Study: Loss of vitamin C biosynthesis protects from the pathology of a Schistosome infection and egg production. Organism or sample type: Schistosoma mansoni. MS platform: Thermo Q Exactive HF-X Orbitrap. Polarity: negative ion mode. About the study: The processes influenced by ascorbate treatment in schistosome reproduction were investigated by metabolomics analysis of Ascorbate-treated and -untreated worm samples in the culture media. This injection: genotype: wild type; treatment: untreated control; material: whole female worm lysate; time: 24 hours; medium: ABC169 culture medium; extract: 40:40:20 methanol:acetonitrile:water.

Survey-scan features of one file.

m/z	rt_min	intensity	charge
341.196	2.13	2.3e5	-
227.165	2.13	2.0e5	-
183.012	2.13	1.7e5	-
218.052	2.13	1.6e5	-
138.941	2.13	1.6e5	-
792.555	2.13	1.5e5	-
147.949	2.13	1.4e5	-
131.037	2.13	1.2e5	-
293.176	2.15	9.9e5	1
345.282	2.15	3.4e5	-
225.008	2.15	2.3e5	-
223.978	2.15	1.9e5	-
365.342	2.15	1.4e5	-
244.034	2.15	1.4e5	-
77.870	2.15	1.2e5	-
116.931	2.15	1.1e5	-
125.899	2.16	1.4e6	-
379.252	2.16	1.1e6	-
158.871	2.16	9.4e5	-
188.952	2.16	4.6e5	-
112.999	2.16	3.2e5	-
283.274	2.16	2.8e5	-
94.998	2.16	2.7e5	-
120.996	2.16	2.4e5	-
722.513	2.16	2.3e5	-
177.096	2.16	2.3e5	-
158.989	2.16	2.2e5	-
158.082	2.16	2.1e5	-
130.957	2.16	2.0e5	-
156.111	2.16	2.0e5	-
86.025	2.16	2.0e5	-
155.037	2.16	1.7e5	-
221.093	2.16	1.6e5	-
508.340	2.16	1.3e5	-
162.866	2.18	2.4e5	-
184.913	2.18	2.1e5	-
84.991	2.18	1.5e5	-
327.191	2.18	1.4e5	-
118.992	2.18	1.4e5	-
141.924	2.20	5.0e5	-
